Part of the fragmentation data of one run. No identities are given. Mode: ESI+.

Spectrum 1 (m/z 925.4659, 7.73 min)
#Ion m/z | Height [%]
922.015 | 100
923.005 | 38
790.002 | 15
226.949 | 12
294.089 | 7
881.565 | 7
125.936 | 7
583.247 | 7
474.764 | 6
528.619 | 6
489.230 | 6
149.949 | 6
923.216 | 6
227.959 | 6
677.972 | 6
200.955 | 5
307.225 | 5
510.839 | 5
270.980 | 5
329.063 | 5
691.266 | 5
751.333 | 5
759.978 | 5
111.920 | 5
301.186 | 5
451.223 | 5
678.984 | 5
401.042 | 5

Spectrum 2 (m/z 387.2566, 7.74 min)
#Ion m/z | Height [%]
258.158 | 100
299.162 | 68
217.118 | 39
259.166 | 22
300.162 | 20
257.154 | 17
369.238 | 16
218.124 | 15
275.165 | 14
301.174 | 13
385.230 | 12
181.082 | 12
385.181 | 12
370.239 | 11
219.098 | 11
178.093 | 10
269.193 | 10
329.182 | 10
370.267 | 9
221.114 | 9
260.162 | 8
241.189 | 8
325.872 | 8
179.094 | 8
267.159 | 8
204.111 | 8
333.155 | 8
123.044 | 7

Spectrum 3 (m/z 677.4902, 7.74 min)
#Ion m/z | Height [%]
651.980 | 100
377.683 | 97
608.937 | 93
374.184 | 88
226.911 | 87
518.351 | 82
232.136 | 77
288.934 | 75
248.146 | 73
282.906 | 73
324.821 | 73
643.420 | 70
395.245 | 68
414.322 | 68
482.169 | 68
217.103 | 67
343.865 | 67
675.461 | 67
675.963 | 67
243.140 | 65
468.825 | 65
158.971 | 63
343.227 | 63
267.748 | 62
553.214 | 62
607.063 | 62
227.085 | 60
327.232 | 60

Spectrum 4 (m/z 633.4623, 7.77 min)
#Ion m/z | Height [%]
633.453 | 100
226.950 | 12
430.903 | 6
600.881 | 6
618.358 | 6
144.064 | 6
158.983 | 6
267.172 | 6
301.220 | 6
426.268 | 5
521.364 | 5
362.936 | 5
585.858 | 5
394.861 | 5
450.243 | 5
476.839 | 5
395.106 | 5
551.053 | 5
626.735 | 5
397.257 | 5
631.435 | 5
163.148 | 4
524.094 | 4
283.179 | 4
292.143 | 4
371.678 | 4
279.101 | 4
283.260 | 4

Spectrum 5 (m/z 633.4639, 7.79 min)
#Ion m/z | Height [%]
226.948 | 100
293.178 | 69
319.222 | 64
368.859 | 57
234.163 | 52
290.103 | 49
159.038 | 48
181.087 | 46
218.054 | 46
144.071 | 45
391.105 | 45
630.502 | 45
307.155 | 44
158.968 | 43
292.909 | 42
599.876 | 42
283.262 | 38
499.914 | 38
555.327 | 38
311.060 | 37
498.145 | 37
275.159 | 36
462.037 | 36
270.245 | 36
345.247 | 36
460.968 | 36
563.829 | 36
559.376 | 35

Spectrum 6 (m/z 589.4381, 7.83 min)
#Ion m/z | Height [%]
555.327 | 100
376.192 | 93
275.162 | 89
372.131 | 84
547.327 | 82
406.974 | 80
270.236 | 79
285.242 | 79
249.166 | 77
263.133 | 75
349.192 | 75
441.887 | 71
587.411 | 71
126.097 | 70
145.105 | 70
418.261 | 70
549.317 | 70
275.096 | 68
190.922 | 66
359.170 | 66
379.178 | 66
571.505 | 66
287.154 | 64
573.167 | 64
267.153 | 63
379.211 | 63
521.201 | 63

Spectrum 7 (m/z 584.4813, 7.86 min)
#Ion m/z | Height [%]
329.212 | 100
582.338 | 95
501.901 | 87
268.162 | 82
214.912 | 74
378.915 | 74
349.163 | 71
580.490 | 71
582.280 | 71
165.127 | 69
210.007 | 69
299.196 | 69
565.395 | 67
126.086 | 66
294.864 | 66
499.118 | 66
568.448 | 66
286.124 | 64
237.078 | 62
562.634 | 62
180.940 | 61
183.114 | 61
581.339 | 61
581.416 | 61
197.224 | 59
515.185 | 59
316.142 | 57
374.192 | 57

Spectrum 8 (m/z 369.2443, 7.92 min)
#Ion m/z | Height [%]
369.240 | 100
134.086 | 13
320.092 | 10
267.237 | 9
352.353 | 9
135.083 | 9
298.291 | 9
367.215 | 9
299.196 | 8
183.133 | 8
254.887 | 8
195.063 | 7
292.249 | 7
366.700 | 7
311.025 | 7
345.203 | 7
111.123 | 7
324.318 | 7
236.924 | 6
303.178 | 6
323.351 | 6
333.246 | 6
353.242 | 6
367.335 | 6
112.975 | 6
294.095 | 6

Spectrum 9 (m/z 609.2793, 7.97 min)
#Ion m/z | Height [%]
550.265 | 100
591.258 | 83
503.239 | 59
559.240 | 54
531.245 | 51
515.249 | 43
463.206 | 42
551.253 | 42
478.219 | 41
577.241 | 40
476.212 | 38
477.224 | 38
486.211 | 36
375.305 | 36
459.212 | 35
592.251 | 35
504.214 | 32
488.341 | 31
518.233 | 30
532.246 | 30
497.234 | 29
522.257 | 28
549.248 | 28
475.259 | 27
477.260 | 26
459.256 | 25
536.226 | 25
235.145 | 24

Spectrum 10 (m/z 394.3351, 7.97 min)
#Ion m/z | Height [%]
394.330 | 100
146.063 | 8
198.186 | 8
114.056 | 8
388.732 | 7
202.125 | 7
236.037 | 7
331.189 | 7
346.209 | 7
198.957 | 7
262.193 | 7
195.812 | 6
225.074 | 6
368.175 | 6
214.921 | 6

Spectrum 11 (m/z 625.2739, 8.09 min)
#Ion m/z | Height [%]
625.265 | 100
451.206 | 27
288.915 | 25
539.255 | 23
566.250 | 21
538.256 | 21
492.215 | 16
313.275 | 16
466.224 | 15
503.244 | 15
263.120 | 15
345.247 | 14
452.214 | 14
226.954 | 12
369.337 | 12
494.263 | 12
226.983 | 12
453.222 | 12
565.248 | 12
320.235 | 11
588.356 | 11
135.065 | 11
392.665 | 11
428.807 | 11
368.156 | 10
611.208 | 10
586.041 | 10
256.093 | 9

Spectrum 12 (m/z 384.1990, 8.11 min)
#Ion m/z | Height [%]
272.069 | 100
205.050 | 79
320.047 | 65
179.070 | 63
382.094 | 63
174.987 | 61
175.116 | 61
218.124 | 61
301.151 | 61
177.092 | 60
291.114 | 60
147.118 | 56
310.387 | 56
315.891 | 54
352.873 | 53
273.066 | 52
132.087 | 51
259.112 | 51
351.301 | 51
251.042 | 49
105.031 | 48
341.221 | 48
228.067 | 47
271.287 | 47
365.698 | 47
304.260 | 46
330.343 | 46
155.981 | 44

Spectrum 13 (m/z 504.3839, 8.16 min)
#Ion m/z | Height [%]
504.376 | 100
501.374 | 11
502.375 | 10
375.269 | 4
485.285 | 3
307.221 | 3
305.104 | 2
467.309 | 2
185.787 | 2
455.349 | 2
485.315 | 2
486.386 | 2
455.298 | 2
226.945 | 2
234.111 | 2
114.090 | 2
116.057 | 2
457.210 | 2
490.132 | 2
329.139 | 2
214.891 | 2
208.116 | 2
334.165 | 2
438.346 | 2
471.954 | 2
197.078 | 2
332.922 | 2
350.118 | 2

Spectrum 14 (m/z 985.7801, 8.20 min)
#Ion m/z | Height [%]
504.377 | 100
505.376 | 24
506.261 | 11
506.381 | 9
902.105 | 9
159.971 | 8
357.241 | 8
397.174 | 8
439.176 | 8
583.351 | 8
869.781 | 8
227.951 | 8
484.830 | 8
519.167 | 8
807.548 | 8
545.210 | 8
851.664 | 8
628.879 | 8
947.130 | 8
226.954 | 7
504.504 | 7
785.765 | 7
505.899 | 7
621.301 | 7
699.305 | 7
983.529 | 7
428.333 | 7
613.340 | 7

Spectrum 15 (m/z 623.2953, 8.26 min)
#Ion m/z | Height [%]
623.287 | 100
531.240 | 8
550.257 | 7
515.236 | 7
551.261 | 7
559.238 | 6
503.239 | 5
606.279 | 4
560.231 | 4
605.273 | 4
476.221 | 3
504.235 | 3
552.273 | 3
621.386 | 3
493.274 | 3
549.246 | 3
486.231 | 2
485.227 | 2
522.224 | 2
532.242 | 2
297.224 | 2
460.220 | 2
493.220 | 2
535.243 | 2
578.245 | 2
499.213 | 2
477.233 | 2
526.695 | 2

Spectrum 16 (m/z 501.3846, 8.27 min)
#Ion m/z | Height [%]
226.952 | 100
365.249 | 74
159.976 | 67
408.763 | 67
158.962 | 64
285.101 | 63
307.135 | 58
472.355 | 58
152.052 | 57
445.702 | 57
141.011 | 54
241.050 | 52
435.151 | 52
291.151 | 51
227.983 | 49
274.852 | 49
401.286 | 49
464.492 | 49
296.980 | 47
435.863 | 47
310.261 | 46
366.277 | 46
386.233 | 46
430.284 | 46
459.342 | 46
499.274 | 46
216.113 | 44
277.156 | 44

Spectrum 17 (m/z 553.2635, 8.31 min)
#Ion m/z | Height [%]
553.257 | 100
419.187 | 10
231.058 | 9
551.273 | 9
551.314 | 8
224.830 | 8
335.991 | 8
265.179 | 7
397.103 | 7
220.935 | 7
248.199 | 7
375.891 | 7
488.870 | 7
489.948 | 7
498.727 | 7
511.289 | 6
282.908 | 6
498.687 | 6
451.823 | 6
505.240 | 6
524.277 | 6
347.254 | 6
404.145 | 6
509.400 | 6
551.395 | 6

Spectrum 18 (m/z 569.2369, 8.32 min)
#Ion m/z | Height [%]
569.229 | 100
430.910 | 14
158.966 | 11
562.936 | 10
409.270 | 10
442.050 | 10
566.810 | 10
494.151 | 9
293.148 | 9
371.168 | 9
247.911 | 9
451.384 | 9
468.386 | 9
363.923 | 8
292.103 | 8
455.159 | 8
226.954 | 8
362.925 | 8
242.033 | 8
425.250 | 8
454.361 | 8
496.308 | 8
504.376 | 8
433.966 | 8
530.855 | 8
325.061 | 7
437.187 | 7
567.343 | 7

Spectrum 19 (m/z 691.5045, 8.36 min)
#Ion m/z | Height [%]
347.256 | 100
345.241 | 39
348.263 | 36
349.268 | 26
263.160 | 23
416.963 | 22
486.863 | 22
226.949 | 20
218.013 | 19
529.841 | 18
177.121 | 16
366.274 | 16
424.911 | 16
633.213 | 16
372.265 | 16
664.848 | 16
99.984 | 15
384.092 | 15
412.485 | 15
422.889 | 15
437.151 | 15
554.860 | 15
226.180 | 15
329.959 | 15
685.022 | 15
251.120 | 15
494.566 | 15
588.495 | 15

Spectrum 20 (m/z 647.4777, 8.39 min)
#Ion m/z | Height [%]
647.469 | 100
158.966 | 14
209.062 | 10
496.214 | 10
365.259 | 9
445.391 | 8
189.084 | 8
306.211 | 7
364.317 | 7
317.971 | 7
307.159 | 7
508.916 | 7
417.020 | 7
613.888 | 7
645.800 | 7
378.817 | 6
506.396 | 6
632.983 | 6
583.389 | 6
613.449 | 6
302.115 | 6
387.187 | 6
401.146 | 6
627.189 | 6
334.046 | 6
442.046 | 6
643.057 | 6
309.133 | 5

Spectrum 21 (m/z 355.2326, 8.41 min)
#Ion m/z | Height [%]
355.229 | 100
235.132 | 23
288.922 | 11
267.232 | 9
352.281 | 7
347.253 | 7
309.858 | 5
268.238 | 5
203.181 | 4
107.088 | 4
234.008 | 4
313.128 | 4
291.192 | 4
216.166 | 4
314.304 | 4
353.293 | 4
244.215 | 4
135.054 | 4
250.151 | 4
314.048 | 4
194.081 | 4
335.099 | 4
263.245 | 4
313.283 | 4
205.167 | 3
235.170 | 3
263.145 | 3
350.264 | 3

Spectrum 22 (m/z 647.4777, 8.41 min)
#Ion m/z | Height [%]
647.473 | 100
644.310 | 18
305.173 | 14
241.891 | 9
309.140 | 9
163.123 | 8
347.260 | 8
423.942 | 8
547.305 | 8
556.332 | 8
313.146 | 8
345.258 | 8
307.112 | 7
490.892 | 7
464.784 | 7
496.025 | 7
588.791 | 7
235.127 | 7
303.172 | 7
378.892 | 7
452.789 | 7
609.042 | 7
307.156 | 6
311.257 | 6
226.951 | 6
253.080 | 6
413.254 | 6
510.858 | 6

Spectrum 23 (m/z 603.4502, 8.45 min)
#Ion m/z | Height [%]
288.110 | 100
331.270 | 100
600.379 | 93
263.130 | 84
475.229 | 84
581.128 | 84
137.106 | 82
411.230 | 81
303.155 | 77
261.115 | 75
305.157 | 75
542.932 | 75
504.240 | 74
489.720 | 70
174.146 | 68
413.206 | 68
175.109 | 67
261.163 | 67
266.169 | 67
277.143 | 67
347.247 | 67
416.298 | 67
338.262 | 65
561.196 | 65
578.330 | 61
585.445 | 61
597.976 | 51

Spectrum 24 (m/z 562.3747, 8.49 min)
#Ion m/z | Height [%]
559.412 | 100
560.415 | 32
220.935 | 15
269.076 | 10
347.254 | 10
560.588 | 9
249.191 | 9
219.110 | 9
158.961 | 7
365.260 | 7
496.317 | 7
536.298 | 7
240.127 | 7
491.862 | 7
519.358 | 7
529.306 | 7
263.125 | 7
504.781 | 7
271.235 | 6
354.276 | 6
537.801 | 6
283.259 | 6
319.154 | 6
426.223 | 6
131.080 | 6
261.105 | 6
53.967 | 6
219.013 | 6

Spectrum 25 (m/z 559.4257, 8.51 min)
#Ion m/z | Height [%]
288.920 | 100
235.130 | 39
557.362 | 31
226.949 | 28
232.179 | 23
555.989 | 23
210.117 | 23
259.208 | 23
545.239 | 23
289.924 | 22
349.003 | 22
539.354 | 22
557.661 | 22
347.247 | 21
440.257 | 21
524.378 | 21
158.961 | 20
526.782 | 20
311.292 | 20
416.859 | 19
217.103 | 19
557.313 | 19
207.099 | 18
423.172 | 18
487.780 | 17
493.130 | 17
259.032 | 17
432.831 | 17

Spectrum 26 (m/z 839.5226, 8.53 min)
#Ion m/z | Height [%]
839.513 | 100
805.512 | 19
497.308 | 18
226.952 | 15
796.481 | 13
430.911 | 12
583.360 | 12
681.418 | 12
436.339 | 11
669.422 | 11
793.474 | 11
837.486 | 11
679.430 | 10
708.446 | 10
821.499 | 9
316.104 | 9
804.509 | 9
244.990 | 9
778.470 | 9
185.037 | 9
837.556 | 8
158.966 | 8
362.941 | 8
373.111 | 8
447.353 | 8
121.084 | 8
331.832 | 8
423.271 | 8

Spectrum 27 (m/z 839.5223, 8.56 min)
#Ion m/z | Height [%]
839.512 | 100
793.470 | 26
794.469 | 13
805.509 | 12
226.952 | 11
679.407 | 11
566.891 | 10
682.412 | 8
837.507 | 7
663.415 | 7
709.432 | 6
480.371 | 6
498.313 | 6
702.870 | 6
549.267 | 6
575.388 | 5
708.432 | 5
649.385 | 5
775.453 | 5
635.420 | 5
471.743 | 5
650.420 | 5
355.214 | 5
497.327 | 5
219.149 | 5
269.070 | 5
680.400 | 5
773.354 | 5

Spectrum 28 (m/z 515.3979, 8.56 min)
#Ion m/z | Height [%]
515.391 | 100
233.138 | 6
362.152 | 5
390.366 | 5
133.084 | 5
495.688 | 5
209.111 | 5
232.128 | 5
242.945 | 5
299.221 | 5
166.095 | 5
162.055 | 5
436.341 | 5
512.691 | 5
430.351 | 4
437.215 | 4
272.242 | 4
386.210 | 4
420.148 | 4
463.250 | 4
351.137 | 4
497.453 | 4
209.077 | 4
459.266 | 4
322.848 | 4
397.349 | 4
458.754 | 4
470.353 | 4

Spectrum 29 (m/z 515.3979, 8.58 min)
#Ion m/z | Height [%]
515.390 | 100
512.574 | 3
341.173 | 3
240.053 | 2
411.331 | 2
337.994 | 2
144.067 | 2
445.077 | 2
157.000 | 2
502.410 | 2
178.124 | 2
226.955 | 2
243.936 | 2
492.247 | 2
323.152 | 2
133.086 | 2
373.265 | 2
214.152 | 2
221.109 | 2
242.917 | 2
512.812 | 2
107.085 | 2
263.130 | 2
279.162 | 2
288.320 | 2
453.437 | 2
395.215 | 2
402.112 | 2

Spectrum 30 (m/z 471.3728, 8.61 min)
#Ion m/z | Height [%]
357.160 | 100
459.978 | 75
455.346 | 72
469.283 | 69
371.165 | 67
428.025 | 67
428.169 | 64
428.243 | 64
184.950 | 63
229.075 | 63
271.845 | 63
468.382 | 63
455.384 | 61
268.236 | 59
322.183 | 59
242.148 | 58
406.855 | 56
412.360 | 56
218.069 | 55
293.271 | 55
335.197 | 55
430.214 | 55

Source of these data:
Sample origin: Cyanobacteria
MS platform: maXis
Preparation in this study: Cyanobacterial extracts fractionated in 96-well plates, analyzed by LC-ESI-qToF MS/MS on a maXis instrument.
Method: LC-ESI-qToF MS/MS, maXis
Dataset: Cyanobacteria
